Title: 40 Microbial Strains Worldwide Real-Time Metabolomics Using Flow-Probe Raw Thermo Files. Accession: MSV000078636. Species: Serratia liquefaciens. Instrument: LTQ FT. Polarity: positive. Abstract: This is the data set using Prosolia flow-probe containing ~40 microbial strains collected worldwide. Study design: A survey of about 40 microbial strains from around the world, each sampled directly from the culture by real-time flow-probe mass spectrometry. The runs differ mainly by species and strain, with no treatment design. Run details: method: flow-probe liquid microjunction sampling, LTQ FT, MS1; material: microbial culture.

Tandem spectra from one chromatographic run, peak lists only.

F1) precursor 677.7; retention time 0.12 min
{(263.2 19) | (331.3 25) | (332.3 10) | (335.3 32) | (359.3 119) | (360.3 35) | (376.7 12) | (377.2 1000) | (378.2 221) | (379.3 13) | (395.2 394) | (396.2 79) | (413.3 17) | (515.2 22) | (535.4 25) | (536.3 14) | (587.2 12) | (588.0 13) | (596.2 31) | (596.9 23) | (617.4 19) | (641.4 21) | (647.3 16) | (648.4 11) | (655.5 13) | (657.9 17) | (659.3 884) | (660.4 224) | (661.4 14) | (662.1 15) | (663.6 13)}

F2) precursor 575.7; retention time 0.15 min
{(173.0 24) | (177.0 54) | (187.0 43) | (191.1 34) | (201.0 36) | (219.1 185) | (220.1 26) | (223.0 38) | (233.2 60) | (237.1 887) | (238.1 81) | (247.1 213) | (248.1 33) | (251.2 101) | (265.1 1000) | (266.2 117) | (275.2 37) | (293.2 157) | (303.2 70) | (321.2 407) | (322.2 39) | (483.4 58) | (501.3 373) | (501.9 38) | (502.5 90) | (515.0 30) | (519.5 74) | (539.4 26) | (545.1 32) | (545.9 46) | (556.3 42) | (557.4 130) | (558.4 30) | (559.3 30) | (561.8 29) | (565.6 45)}

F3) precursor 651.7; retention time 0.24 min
{(263.2 19) | (305.3 15) | (309.3 15) | (331.2 16) | (333.2 55) | (334.2 14) | (335.3 12) | (351.2 516) | (352.3 107) | (353.2 10) | (359.3 64) | (360.3 17) | (369.2 192) | (370.2 30) | (377.2 698) | (378.2 149) | (395.2 268) | (396.2 55) | (607.1 11) | (615.5 17) | (620.6 11) | (621.9 13) | (632.3 61) | (633.3 1000) | (634.3 280)}

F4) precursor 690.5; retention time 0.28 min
{(347.1 38) | (365.1 47) | (377.2 24) | (509.1 165) | (510.2 32) | (527.2 172) | (528.2 41) | (529.2 11) | (547.5 12) | (548.5 48) | (549.4 1000) | (569.1 13) | (629.2 172) | (630.2 47) | (631.3 13) | (658.9 12) | (660.7 13) | (671.1 50) | (672.2 26) | (673.3 34)}

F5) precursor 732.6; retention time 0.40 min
{(476.4 20) | (509.0 41) | (563.4 134) | (569.1 35) | (576.4 36) | (589.5 90) | (590.4 1000) | (591.4 215) | (641.0 21) | (650.0 17) | (671.2 121) | (672.2 65) | (673.1 22) | (685.3 18) | (686.2 20) | (686.9 22) | (688.3 18) | (689.1 18) | (696.2 20) | (699.8 23) | (701.0 24) | (701.7 57) | (702.4 17) | (703.1 21) | (708.4 30) | (709.3 38) | (710.2 18) | (711.5 18) | (712.1 26) | (713.0 56) | (713.6 54) | (714.4 65) | (715.2 33) | (716.1 35) | (717.0 42) | (719.8 17)}

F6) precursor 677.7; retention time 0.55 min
{(263.3 19) | (331.3 26) | (335.3 29) | (359.3 107) | (360.3 26) | (377.3 1000) | (378.2 206) | (379.3 17) | (395.2 372) | (396.3 70) | (413.3 12) | (515.2 11) | (535.4 14) | (596.0 19) | (641.5 15) | (659.3 722) | (660.3 253)}

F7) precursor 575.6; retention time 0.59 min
{(173.1 30) | (177.1 58) | (187.0 32) | (191.1 32) | (195.2 35) | (209.1 37) | (219.2 198) | (233.2 45) | (237.1 817) | (238.2 85) | (247.2 221) | (251.2 89) | (265.1 1000) | (266.2 87) | (275.2 31) | (293.2 134) | (303.2 55) | (321.2 407) | (483.4 66) | (501.4 432) | (502.6 86) | (519.4 84) | (520.6 34) | (528.9 25) | (539.1 25) | (539.9 27) | (545.0 66) | (545.6 30) | (546.1 32) | (552.7 32) | (556.3 47) | (557.2 105) | (558.1 74) | (559.6 26) | (565.6 94) | (566.8 55)}

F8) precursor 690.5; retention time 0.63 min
{(347.1 39) | (365.2 58) | (377.3 33) | (395.4 17) | (509.1 188) | (510.2 35) | (527.1 185) | (528.2 48) | (529.2 11) | (548.4 27) | (549.4 1000) | (629.1 179) | (630.2 54) | (631.2 12) | (659.3 12) | (660.1 11) | (671.2 58) | (672.2 38) | (673.3 41)}

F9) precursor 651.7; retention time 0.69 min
{(263.2 11) | (305.3 12) | (309.3 15) | (331.4 12) | (333.3 58) | (334.3 17) | (335.4 13) | (351.3 510) | (352.3 92) | (359.3 63) | (360.3 13) | (369.2 185) | (370.3 32) | (377.2 676) | (378.2 144) | (395.2 243) | (396.2 54) | (615.5 19) | (632.3 75) | (633.3 1000) | (634.3 240)}

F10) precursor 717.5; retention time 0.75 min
{(575.4 1000) | (576.4 500) | (577.4 284) | (594.6 33) | (618.5 62) | (619.4 20) | (620.6 27) | (637.0 33) | (657.2 43) | (658.1 25) | (672.1 24) | (672.7 25) | (673.4 48) | (674.4 139) | (675.5 45) | (679.3 22) | (680.3 46) | (682.4 26) | (683.2 27) | (686.0 31) | (687.3 45) | (688.3 27) | (693.1 20) | (693.8 23) | (695.1 46) | (698.3 207) | (699.3 162) | (700.5 171) | (701.6 74) | (702.4 34) | (703.5 29) | (704.1 35) | (705.1 41) | (706.2 23) | (707.1 43) | (707.9 25)}

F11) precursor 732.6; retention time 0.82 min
{(569.3 218) | (590.6 240) | (591.5 164) | (619.3 426) | (620.4 180) | (651.2 125) | (671.1 327) | (672.1 265) | (673.1 222) | (687.5 158) | (688.5 359) | (689.4 139) | (698.4 155) | (700.4 136) | (701.0 124) | (701.7 164) | (702.5 410) | (703.3 156) | (705.7 158) | (708.6 234) | (709.3 233) | (709.9 137) | (710.5 262) | (711.4 270) | (712.4 167) | (713.4 484) | (714.4 1000) | (715.4 708) | (716.3 300) | (716.9 145) | (717.7 599) | (719.9 414) | (720.9 334) | (721.7 148) | (722.3 150) | (723.1 154)}

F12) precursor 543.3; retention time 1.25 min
{(347.0 227) | (363.0 264) | (380.1 967) | (381.0 777) | (382.1 165) | (407.0 133) | (452.9 111) | (463.1 85) | (471.2 85) | (481.1 114) | (482.1 154) | (483.1 516) | (484.1 130) | (485.2 87) | (494.4 89) | (497.0 119) | (498.1 196) | (499.1 148) | (500.3 107) | (506.2 83) | (507.0 98) | (511.6 119) | (512.1 190) | (512.9 248) | (514.2 103) | (516.1 90) | (521.6 136) | (523.1 104) | (524.1 534) | (525.1 1000) | (526.1 351) | (527.0 113) | (529.2 115) | (533.1 305) | (534.0 233) | (534.8 99)}

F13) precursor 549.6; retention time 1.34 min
{(177.1 34) | (219.1 234) | (221.2 42) | (237.1 1000) | (238.1 162) | (239.0 361) | (240.1 38) | (257.2 27) | (293.1 142) | (294.2 34) | (429.0 32) | (437.1 35) | (446.0 31) | (467.1 47) | (468.0 48) | (468.9 50) | (475.4 193) | (476.5 50) | (489.3 54) | (490.3 38) | (493.4 47) | (503.2 33) | (505.1 34) | (518.0 40) | (518.9 47) | (520.0 29) | (520.7 35) | (526.0 29) | (527.0 28) | (530.2 124) | (531.1 142) | (532.1 85) | (533.0 40) | (539.3 68) | (540.2 51) | (541.0 36)}

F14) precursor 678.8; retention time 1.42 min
{(263.2 15) | (331.3 15) | (335.3 20) | (359.3 76) | (360.3 25) | (377.3 866) | (378.3 243) | (379.2 40) | (395.3 336) | (396.3 81) | (397.3 21) | (515.1 17) | (587.4 12) | (596.2 20) | (633.0 10) | (641.5 17) | (647.1 11) | (658.8 29) | (659.3 1000) | (660.4 302) | (661.4 68)}

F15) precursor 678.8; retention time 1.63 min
{(263.3 13) | (331.3 14) | (335.3 17) | (359.3 66) | (360.3 28) | (377.2 847) | (378.2 260) | (379.2 50) | (395.3 322) | (396.3 82) | (397.4 18) | (515.2 11) | (587.3 11) | (596.1 17) | (596.9 13) | (617.2 12) | (641.4 15) | (659.3 1000) | (660.3 324) | (661.3 70)}

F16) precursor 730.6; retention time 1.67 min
{(509.2 28) | (567.1 31) | (567.9 34) | (569.1 52) | (575.3 45) | (588.3 68) | (589.5 1000) | (648.1 77) | (649.0 53) | (649.9 31) | (669.0 43) | (669.7 34) | (670.2 27) | (671.1 69) | (678.7 28) | (683.5 33) | (684.2 64) | (685.2 58) | (686.2 444) | (687.2 66) | (695.2 24) | (699.2 124) | (700.0 69) | (701.0 61) | (705.6 24) | (707.0 32) | (707.8 30) | (709.2 30) | (711.2 247) | (712.2 155) | (713.1 93) | (713.6 33) | (714.4 62) | (715.6 25) | (717.6 64) | (720.1 39)}

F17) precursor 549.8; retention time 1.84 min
{(163.1 34) | (219.1 200) | (221.1 33) | (237.1 1000) | (238.2 134) | (239.0 365) | (240.1 40) | (293.2 182) | (313.3 32) | (428.9 45) | (437.1 48) | (458.5 33) | (467.3 29) | (468.9 40) | (474.4 31) | (475.3 187) | (489.1 53) | (493.4 50) | (494.8 38) | (504.1 44) | (505.0 49) | (518.1 38) | (518.9 37) | (519.6 36) | (520.1 77) | (526.4 39) | (528.8 35) | (529.9 62) | (530.6 54) | (531.2 125) | (532.2 134) | (533.2 35) | (536.3 29) | (539.3 52) | (540.1 102) | (541.2 32)}

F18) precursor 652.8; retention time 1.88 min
{(333.2 30) | (334.2 11) | (351.2 340) | (352.3 96) | (353.3 15) | (359.2 33) | (360.3 11) | (369.2 118) | (370.3 34) | (376.8 13) | (377.3 438) | (378.2 132) | (379.2 24) | (395.2 159) | (396.2 53) | (607.4 18) | (615.4 12) | (621.6 12) | (633.3 1000) | (634.3 292) | (635.3 62)}

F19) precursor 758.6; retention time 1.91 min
{(344.1 63) | (425.2 118) | (425.7 47) | (434.2 118) | (506.1 269) | (515.2 234) | (587.2 224) | (596.2 532) | (596.8 97) | (616.3 235) | (617.2 76) | (659.4 52) | (668.2 532) | (668.8 94) | (676.2 57) | (677.2 1000) | (678.1 196) | (689.5 92) | (697.4 80) | (698.3 395) | (699.4 50) | (711.1 112) | (712.2 169) | (713.2 125) | (714.3 265) | (727.1 57) | (728.0 172) | (728.7 84) | (735.7 99) | (737.3 70) | (739.4 384) | (740.3 439) | (741.4 102) | (742.2 62) | (748.4 144) | (749.3 55)}

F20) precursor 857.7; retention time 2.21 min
{(335.3 14) | (401.3 12) | (469.4 13) | (537.3 16) | (575.4 33) | (607.5 25) | (661.4 1000) | (662.4 302) | (673.4 169) | (674.4 47) | (675.5 39) | (676.5 12) | (687.5 11) | (705.4 13) | (773.4 18) | (797.6 18) | (811.9 10) | (825.5 199) | (826.5 75) | (827.5 41) | (828.6 14) | (838.2 24) | (839.4 78) | (840.5 35) | (842.3 71) | (842.9 11) | (843.5 18)}

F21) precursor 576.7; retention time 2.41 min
{(177.0 55) | (181.0 29) | (187.1 34) | (191.0 39) | (195.0 31) | (209.2 31) | (219.1 160) | (220.2 30) | (223.2 34) | (233.2 62) | (237.1 858) | (238.1 123) | (247.1 217) | (248.2 44) | (251.1 87) | (265.1 1000) | (266.2 144) | (275.1 33) | (293.1 214) | (294.1 34) | (295.3 30) | (303.2 85) | (308.3 34) | (321.2 576) | (322.2 74) | (339.1 31) | (483.4 44) | (501.4 435) | (502.3 153) | (519.4 102) | (540.7 29) | (545.5 33) | (547.3 30) | (557.3 38) | (558.1 75) | (559.1 41)}

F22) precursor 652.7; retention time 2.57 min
{(309.3 11) | (333.2 38) | (334.2 16) | (335.3 11) | (351.3 376) | (352.3 112) | (353.4 13) | (359.3 33) | (360.3 11) | (369.2 137) | (370.3 28) | (377.2 484) | (378.2 149) | (379.3 22) | (395.2 180) | (396.3 53) | (607.4 19) | (615.4 14) | (633.3 1000) | (634.2 374) | (635.4 53)}

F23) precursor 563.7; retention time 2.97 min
{(163.1 95) | (177.1 104) | (221.1 103) | (233.1 867) | (234.3 104) | (237.2 146) | (238.2 101) | (239.0 1000) | (240.1 88) | (251.2 979) | (252.2 125) | (281.3 90) | (297.3 76) | (307.3 198) | (313.3 113) | (443.1 102) | (482.0 81) | (489.2 254) | (490.3 122) | (503.0 148) | (504.2 89) | (516.9 98) | (518.0 123) | (518.9 180) | (520.1 112) | (527.1 214) | (532.4 165) | (533.1 127) | (534.0 166) | (541.5 85) | (544.2 263) | (545.2 580) | (546.1 323) | (553.2 78) | (554.0 163) | (555.0 92)}

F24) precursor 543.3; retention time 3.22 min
{(278.9 107) | (321.0 90) | (339.0 99) | (347.2 193) | (363.1 253) | (380.1 827) | (381.0 962) | (382.1 151) | (407.0 82) | (453.1 127) | (461.0 91) | (462.0 89) | (470.2 75) | (481.1 94) | (483.0 508) | (484.0 199) | (495.0 91) | (496.4 101) | (498.1 201) | (499.1 186) | (500.1 111) | (506.2 77) | (507.0 81) | (511.9 116) | (512.9 272) | (513.6 138) | (514.2 89) | (515.3 84) | (519.1 86) | (520.6 93) | (523.9 499) | (525.0 1000) | (526.0 477) | (527.1 114) | (533.2 243) | (534.2 200)}

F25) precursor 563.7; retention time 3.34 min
{(221.1 126) | (233.1 839) | (234.2 122) | (237.1 97) | (239.0 1000) | (240.1 125) | (251.2 896) | (252.2 146) | (281.3 109) | (307.3 142) | (308.3 137) | (309.3 107) | (313.3 171) | (472.9 132) | (481.3 113) | (483.0 95) | (489.4 204) | (491.9 94) | (502.5 179) | (503.7 169) | (518.2 116) | (519.2 111) | (520.1 108) | (526.7 144) | (528.0 107) | (532.3 152) | (533.6 93) | (534.4 137) | (542.0 124) | (544.1 287) | (545.0 476) | (545.5 203) | (546.2 382) | (547.4 98) | (553.3 124) | (554.1 139)}

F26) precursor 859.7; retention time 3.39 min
{(335.3 16) | (337.3 12) | (403.3 17) | (471.4 14) | (539.4 14) | (607.5 16) | (608.5 15) | (609.5 21) | (661.5 203) | (662.5 788) | (663.5 1000) | (664.5 346) | (673.5 29) | (674.5 136) | (675.5 140) | (676.5 87) | (677.6 36) | (678.5 18) | (707.5 15) | (775.3 18) | (798.1 16) | (799.2 30) | (800.0 26) | (809.6 11) | (812.5 14) | (826.5 204) | (827.5 195) | (828.5 105) | (829.5 39) | (830.5 22) | (840.3 88) | (841.4 112) | (842.4 49) | (843.4 86) | (844.5 79) | (845.5 25)}

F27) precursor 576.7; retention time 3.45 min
{(173.1 31) | (177.1 47) | (187.2 36) | (191.1 26) | (201.2 30) | (205.1 23) | (219.1 182) | (220.2 29) | (223.1 25) | (233.3 69) | (237.1 760) | (238.2 100) | (247.2 205) | (248.2 13) | (251.2 100) | (265.1 1000) | (266.1 153) | (275.3 14) | (293.2 159) | (294.4 16) | (295.3 18) | (303.2 55) | (307.3 12) | (321.2 547) | (322.3 66) | (323.4 13) | (339.3 24) | (483.5 40) | (501.4 398) | (502.5 132) | (503.5 18) | (519.4 77) | (547.2 17) | (557.2 26) | (558.1 70) | (559.1 64)}

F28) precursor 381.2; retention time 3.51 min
{(219.0 1000) | (320.1 186) | (321.1 165) | (362.2 517) | (363.1 843) | (364.1 234) | (365.1 57) | (371.1 30) | (372.0 61)}

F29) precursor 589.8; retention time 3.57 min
{(265.2 280) | (320.2 164) | (336.4 166) | (426.5 229) | (482.8 230) | (507.9 274) | (515.3 163) | (529.2 184) | (543.1 241) | (544.3 190) | (545.3 245) | (553.3 186) | (558.6 307) | (559.2 230) | (559.7 202) | (560.5 230) | (565.2 179) | (566.0 302) | (566.8 239) | (567.6 217) | (568.6 197) | (569.5 179) | (570.4 862) | (571.3 1000) | (572.2 870) | (573.2 464) | (573.9 221) | (574.5 397) | (575.1 273) | (575.8 181) | (576.7 257) | (577.5 278) | (578.6 179) | (579.6 936) | (580.3 216) | (581.0 280)}

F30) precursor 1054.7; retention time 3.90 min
{(569.3 90) | (731.3 309) | (833.1 87) | (891.3 120) | (893.3 558) | (922.3 90) | (933.4 97) | (963.4 90) | (964.0 92) | (972.8 207) | (993.1 241) | (994.2 118) | (995.3 460) | (1003.4 701) | (1004.3 115) | (1004.8 300) | (1007.4 112) | (1008.4 185) | (1009.1 178) | (1010.3 116) | (1013.3 119) | (1016.9 107) | (1017.5 160) | (1018.7 92) | (1023.3 89) | (1024.2 160) | (1025.3 210) | (1031.3 111) | (1032.1 162) | (1033.9 93) | (1035.2 700) | (1036.2 1000) | (1037.2 374) | (1038.5 139) | (1039.5 154) | (1041.2 86)}

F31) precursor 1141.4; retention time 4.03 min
{(859.4 116) | (996.4 100) | (1021.6 104) | (1049.7 189) | (1050.4 75) | (1051.3 121) | (1059.3 136) | (1079.4 161) | (1080.2 254) | (1081.4 114) | (1083.1 185) | (1091.4 360) | (1092.3 79) | (1093.9 130) | (1095.4 272) | (1096.3 322) | (1097.5 119) | (1103.1 92) | (1104.0 358) | (1104.8 164) | (1107.1 138) | (1109.4 268) | (1110.1 251) | (1110.9 102) | (1113.4 236) | (1114.2 88) | (1117.4 122) | (1118.2 211) | (1119.7 122) | (1120.7 214) | (1121.8 1000) | (1122.5 553) | (1123.4 679) | (1124.2 230) | (1124.8 174) | (1125.7 247)}

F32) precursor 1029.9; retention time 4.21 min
{(543.2 54) | (687.2 49) | (705.2 193) | (706.3 38) | (849.3 155) | (850.2 39) | (867.1 416) | (868.2 142) | (909.3 78) | (910.3 31) | (938.7 15) | (939.4 20) | (948.0 25) | (968.3 31) | (969.2 1000) | (970.3 309) | (983.7 25) | (985.6 16) | (992.4 33) | (993.2 33) | (996.9 20) | (997.7 18) | (999.0 36) | (1000.4 18) | (1001.9 17) | (1002.7 17) | (1004.9 25) | (1007.0 37) | (1007.8 25) | (1010.3 124) | (1011.3 231) | (1012.3 69) | (1013.1 23) | (1013.7 25) | (1014.5 32) | (1017.5 15)}

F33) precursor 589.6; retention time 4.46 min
{(233.2 234) | (237.2 285) | (247.2 244) | (251.1 266) | (261.2 82) | (265.2 1000) | (266.3 104) | (279.2 142) | (321.3 391) | (426.1 90) | (427.0 137) | (497.4 101) | (498.4 112) | (499.1 75) | (507.1 148) | (507.7 101) | (508.2 75) | (509.0 122) | (515.4 350) | (516.5 119) | (528.9 148) | (542.9 106) | (544.5 73) | (546.2 73) | (553.2 110) | (558.1 78) | (558.8 180) | (559.9 137) | (561.0 72) | (570.1 186) | (571.1 454) | (572.1 289) | (573.3 114) | (579.3 72) | (579.9 83) | (580.5 113)}

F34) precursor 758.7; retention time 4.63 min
{(344.1 175) | (425.1 199) | (434.1 139) | (506.1 339) | (515.2 288) | (516.3 91) | (587.2 253) | (587.8 158) | (589.4 82) | (595.6 180) | (596.2 776) | (597.1 198) | (603.5 184) | (616.3 579) | (617.3 223) | (668.2 567) | (668.9 314) | (677.2 1000) | (678.0 321) | (689.6 89) | (697.1 144) | (698.1 410) | (701.3 97) | (709.2 87) | (711.0 214) | (712.1 217) | (713.1 310) | (714.3 508) | (715.3 138) | (721.6 146) | (722.6 91) | (727.3 271) | (728.5 442) | (739.2 540) | (740.2 753) | (741.3 289)}

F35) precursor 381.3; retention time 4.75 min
{(201.0 53) | (218.9 1000) | (220.0 67) | (265.0 43) | (279.0 41) | (281.0 42) | (291.1 70) | (293.1 48) | (305.1 42) | (308.1 70) | (309.0 45) | (312.1 45) | (317.9 39) | (319.1 43) | (320.1 60) | (321.1 187) | (322.1 80) | (329.9 76) | (334.3 163) | (335.1 105) | (336.1 174) | (337.1 93) | (338.0 100) | (345.0 78) | (350.2 95) | (351.1 76) | (352.1 219) | (353.1 85) | (354.0 63) | (362.1 400) | (363.0 525) | (364.1 335) | (365.2 63) | (371.1 61) | (371.9 103) | (372.8 66)}

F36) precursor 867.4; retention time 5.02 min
{(525.1 48) | (543.1 177) | (687.2 195) | (688.1 54) | (703.9 51) | (705.1 569) | (706.2 111) | (726.6 47) | (776.0 63) | (784.5 43) | (785.8 71) | (805.4 92) | (806.1 96) | (807.1 1000) | (808.2 245) | (819.3 72) | (820.0 98) | (820.7 99) | (821.5 66) | (822.4 85) | (827.9 44) | (829.0 46) | (830.0 135) | (831.2 119) | (835.5 110) | (836.5 70) | (837.3 81) | (843.6 64) | (844.9 56) | (847.4 227) | (848.0 264) | (848.6 260) | (849.2 372) | (850.2 165) | (851.3 78) | (854.3 56)}

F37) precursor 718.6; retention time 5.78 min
{(563.6 42) | (575.5 255) | (576.4 1000) | (577.4 436) | (635.9 12) | (637.1 12) | (657.1 14) | (657.9 16) | (658.9 19) | (670.8 10) | (671.9 12) | (673.0 20) | (674.1 11) | (681.0 10) | (687.1 14) | (688.0 20) | (688.9 13) | (698.7 29) | (699.8 49) | (700.5 15) | (701.2 33)}

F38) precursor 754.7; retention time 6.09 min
{(429.1 51) | (440.1 20) | (457.3 25) | (471.2 37) | (472.2 50) | (490.2 16) | (498.2 17) | (500.3 44) | (531.1 21) | (571.4 40) | (591.2 26) | (592.0 28) | (593.2 27) | (611.4 32) | (612.4 443) | (613.4 382) | (614.3 24) | (630.3 16) | (631.4 47) | (672.9 29) | (693.1 37) | (694.0 46) | (695.3 305) | (696.5 26) | (707.7 17) | (709.1 54) | (710.2 631) | (711.2 1000) | (712.3 52) | (717.0 18) | (717.8 30) | (723.2 52) | (724.1 28) | (735.3 142) | (736.3 200) | (737.4 63)}

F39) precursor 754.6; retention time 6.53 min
{(429.1 57) | (443.2 18) | (457.3 31) | (471.2 35) | (472.2 40) | (490.2 24) | (497.2 24) | (500.3 50) | (531.1 21) | (571.5 47) | (591.1 44) | (593.2 28) | (611.5 46) | (612.4 487) | (613.4 420) | (630.4 22) | (631.4 47) | (664.1 17) | (672.4 19) | (673.2 17) | (693.2 66) | (694.2 49) | (695.3 374) | (696.4 34) | (708.1 37) | (709.2 101) | (710.3 799) | (711.3 1000) | (712.4 35) | (718.0 33) | (723.3 46) | (724.1 32) | (735.2 188) | (736.2 146) | (737.2 76) | (744.5 22)}

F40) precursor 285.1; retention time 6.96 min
{(115.9 55) | (155.0 29) | (169.0 263) | (183.0 22) | (185.0 31) | (187.1 36) | (195.0 30) | (201.0 22) | (212.1 28) | (213.0 101) | (220.0 143) | (224.1 30) | (224.9 39) | (227.0 75) | (229.0 24) | (237.0 22) | (238.1 40) | (239.1 128) | (240.1 100) | (241.0 52) | (242.0 62) | (243.1 39) | (254.1 43) | (255.0 27) | (255.9 150) | (257.1 120) | (258.1 36) | (266.0 313) | (267.0 411) | (268.0 303) | (268.9 1000) | (269.9 32) | (272.5 24) | (275.2 102) | (276.0 20) | (284.8 23)}
